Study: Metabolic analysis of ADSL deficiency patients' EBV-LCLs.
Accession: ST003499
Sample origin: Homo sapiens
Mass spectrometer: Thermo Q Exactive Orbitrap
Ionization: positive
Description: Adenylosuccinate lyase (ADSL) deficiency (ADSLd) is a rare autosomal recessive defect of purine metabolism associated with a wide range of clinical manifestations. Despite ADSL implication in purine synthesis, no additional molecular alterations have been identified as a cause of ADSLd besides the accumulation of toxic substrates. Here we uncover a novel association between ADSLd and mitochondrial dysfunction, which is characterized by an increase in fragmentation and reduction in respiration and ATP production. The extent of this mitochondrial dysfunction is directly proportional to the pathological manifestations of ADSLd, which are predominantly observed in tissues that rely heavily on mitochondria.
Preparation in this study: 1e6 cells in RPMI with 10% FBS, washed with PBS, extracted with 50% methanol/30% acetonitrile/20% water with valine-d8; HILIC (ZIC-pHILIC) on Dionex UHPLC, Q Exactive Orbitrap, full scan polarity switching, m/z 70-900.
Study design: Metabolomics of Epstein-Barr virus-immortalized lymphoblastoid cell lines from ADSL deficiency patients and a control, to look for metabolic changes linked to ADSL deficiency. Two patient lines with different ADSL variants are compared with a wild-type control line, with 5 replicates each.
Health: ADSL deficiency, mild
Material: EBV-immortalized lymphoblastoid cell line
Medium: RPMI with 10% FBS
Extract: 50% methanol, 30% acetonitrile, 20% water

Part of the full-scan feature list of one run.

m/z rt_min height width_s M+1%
125.084 9.66 1.8e5 10 -
90.031 9.66 7.3e4 10 -
263.146 9.69 7.7e5 9 -
136.048 9.69 4.6e5 11 -
174.011 9.69 3.4e5 11 -
90.052 9.69 1.9e5 16 -
90.046 9.69 8.7e4 11 -
115.050 9.71 1.9e5 11 -
72.056 9.71 8.8e4 9 -
305.252 9.73 4.2e5 208 -
325.154 9.73 2.8e5 14 -
138.055 9.73 2.3e5 62 -
432.280 9.73 2.1e5 82 -
259.107 9.73 1.2e5 11 -
239.983 9.73 1.2e5 16 -
249.156 9.73 9.3e4 14 -
491.180 9.75 4.6e5 15 12
105.042 9.75 3.8e5 24 -
388.254 9.75 3.1e5 191 -
130.086 9.75 3.1e5 31 -
98.984 9.75 3.0e5 13 -
152.047 9.75 2.8e5 129 -
87.079 9.75 2.3e5 6 -
149.100 9.75 2.2e5 10 -
95.024 9.75 2.0e5 11 -
91.052 9.75 2.0e5 18 -
72.055 9.75 1.6e5 14 -
74.060 9.75 1.1e5 21 -
219.134 9.75 9.7e4 9 -
86.096 9.75 9.3e4 19 -
211.144 9.75 7.5e4 11 -
139.018 9.77 8.9e5 79 -
296.066 9.77 2.5e5 11 -
152.071 9.77 1.8e5 10 -
132.119 9.79 8.7e5 6 -
132.087 9.79 4.0e5 11 -
126.137 9.79 2.3e5 24 -
149.117 9.79 1.8e5 8 -
159.077 9.81 3.0e5 11 -
101.060 9.81 1.9e5 13 -
151.033 9.81 1.5e5 20 -
216.123 9.81 1.3e5 18 -
256.175 9.81 1.3e5 10 -
180.159 9.81 1.2e5 6 -
167.107 9.81 1.2e5 14 -
290.161 9.81 1.2e5 20 -
168.069 9.81 8.0e4 16 -
157.074 9.83 2.6e5 23 -
288.225 9.83 1.9e5 19 -
184.073 9.83 1.4e5 6 -
200.041 9.83 1.2e5 14 -
364.342 9.83 1.2e5 8 -
210.170 9.83 1.2e5 24 -
172.110 9.83 1.1e5 20 -
156.066 9.83 9.2e4 14 -
231.098 9.85 1.5e5 15 -
496.421 9.85 1.3e5 18 -
144.927 9.85 1.3e5 16 -
411.094 9.85 1.2e5 5 -
103.123 9.85 1.2e5 13 -
610.184 9.85 1.2e5 9 -
280.165 9.85 1.1e5 15 -
232.118 9.85 1.1e5 15 -
596.076 9.85 1.1e5 5 -
382.201 9.85 1.1e5 18 -
228.269 9.85 1.1e5 15 -
153.991 9.87 4.1e5 13 -
340.154 9.87 1.6e5 10 -
383.217 9.87 1.5e5 15 -
156.072 9.87 1.2e5 11 -
126.091 9.87 8.8e4 10 -
193.984 9.90 3.4e5 14 -
365.079 9.90 2.6e5 10 -
336.087 9.90 1.2e5 11 -
324.985 9.90 9.3e4 6 -
171.120 9.90 8.8e4 13 -
89.079 9.90 7.5e4 14 -
251.124 9.92 7.0e5 14 -
111.117 9.92 5.9e5 243 -
111.075 9.92 1.9e5 15 -
186.113 9.92 1.3e5 16 -
250.988 9.92 1.3e5 11 -
321.115 9.92 1.0e5 5 -
169.097 9.92 1.0e5 18 -
430.071 9.92 1.0e5 15 -
217.118 9.92 1.0e5 20 -
171.103 9.92 9.8e4 9 -
263.011 9.92 9.0e4 6 -
236.113 9.92 8.7e4 16 -
140.071 9.92 8.6e4 18 -
274.910 9.92 8.4e4 13 -
239.089 9.92 8.1e4 15 -
184.133 9.92 7.7e4 15 -
349.118 9.94 6.3e5 31 -
98.984 9.94 3.4e5 20 -
158.081 9.94 2.5e5 146 -
230.186 9.94 2.3e5 16 -
284.993 9.94 2.2e5 9 -
92.016 9.94 2.0e5 10 -
259.955 9.94 2.0e5 11 -
156.070 9.94 1.7e5 15 -
147.984 9.94 1.5e5 22 -
476.306 9.94 1.4e5 14 -
89.071 9.94 1.3e5 15 -
111.044 9.94 1.2e5 20 -
161.092 9.94 1.1e5 6 -
200.128 9.94 1.1e5 16 -
190.050 9.94 1.0e5 11 -
182.081 9.94 9.8e4 24 -
229.118 9.94 9.8e4 13 -
342.202 9.94 9.5e4 11 -
488.235 9.94 9.3e4 14 -
247.129 9.94 8.7e4 24 -
335.158 9.94 8.4e4 11 -
162.076 9.94 8.2e4 10 -
100.039 9.94 8.2e4 24 -
168.102 9.94 8.0e4 8 -
153.066 9.94 7.9e4 11 -
244.079 9.94 7.3e4 14 -
111.055 9.96 5.8e5 26 -
108.056 9.96 4.8e5 25 -
234.134 9.96 3.9e5 29 -
240.142 9.96 3.0e5 25 18
168.946 9.96 2.5e5 19 -
204.087 9.96 1.7e5 28 -
204.123 9.96 1.3e5 16 -
168.066 9.96 1.3e5 20 -
320.243 9.96 1.2e5 20 -
212.011 9.96 1.2e5 20 -
198.185 9.96 1.0e5 15 -
166.086 9.96 1.0e5 23 -
218.102 9.96 1.0e5 11 -
299.948 9.96 9.9e4 9 -
174.112 9.96 9.8e4 21 -
225.123 9.96 9.5e4 9 -
180.102 9.96 9.5e4 19 -
154.086 9.96 9.1e4 14 -
188.128 9.96 9.1e4 10 -
202.922 9.96 8.9e4 11 -
225.148 9.96 8.9e4 10 -
158.096 9.96 8.4e4 18 -
242.158 9.96 8.4e4 14 -
174.992 9.96 8.4e4 21 -
372.187 9.96 8.3e4 9 -
169.134 9.96 8.2e4 6 -
306.181 9.96 8.1e4 20 -
128.107 9.96 8.0e4 14 -
233.113 9.96 7.9e4 9 -
360.047 9.96 7.8e4 10 -
118.082 9.96 7.7e4 10 -
175.108 9.96 7.3e4 20 -
212.085 9.98 4.3e5 39 -
127.050 9.98 2.6e5 25 -
234.918 9.98 1.7e5 16 -
139.050 9.98 1.7e5 23 -
205.118 9.98 1.6e5 18 -
391.284 9.98 1.4e5 10 -
109.076 9.98 1.3e5 13 -
256.059 9.98 1.3e5 8 -
168.123 9.98 1.2e5 19 -
87.092 9.98 1.1e5 9 -
206.102 9.98 1.0e5 10 -
235.154 9.98 1.0e5 10 -
155.082 9.98 9.7e4 13 -
112.076 9.98 9.6e4 25 -
156.057 9.98 9.5e4 13 -
172.133 9.98 9.3e4 16 -
199.108 9.98 9.2e4 22 -
196.097 9.98 8.5e4 13 -
406.203 9.98 7.9e4 14 -
208.097 9.98 7.3e4 8 -
191.082 9.98 7.2e4 9 -
309.204 9.98 7.1e4 9 -
252.997 10.00 2.5e5 19 -
145.134 10.00 1.3e5 25 -
198.112 10.00 1.3e5 13 -
170.118 10.00 1.2e5 15 -
432.068 10.00 1.0e5 16 -
142.123 10.00 1.0e5 14 -
144.102 10.00 9.9e4 11 -
115.075 10.00 9.3e4 13 -
115.095 10.00 8.5e4 14 -
182.118 10.00 7.7e4 8 -
192.040 10.02 1.7e5 13 -
244.118 10.02 1.5e5 23 -
143.118 10.02 1.5e5 30 -
253.015 10.02 1.3e5 5 -
162.984 10.02 1.1e5 9 -
537.166 10.02 9.7e4 16 -
89.107 10.02 9.6e4 25 -
237.911 10.02 9.1e4 25 -
316.162 10.02 9.1e4 9 -
275.258 10.02 8.8e4 16 -
336.310 10.02 8.3e4 14 -
269.111 10.02 7.2e4 9 -
180.045 10.04 3.2e5 30 -
217.129 10.04 3.1e5 11 -
117.066 10.04 1.9e5 15 -
408.368 10.04 1.8e5 52 -
185.129 10.04 1.3e5 9 -
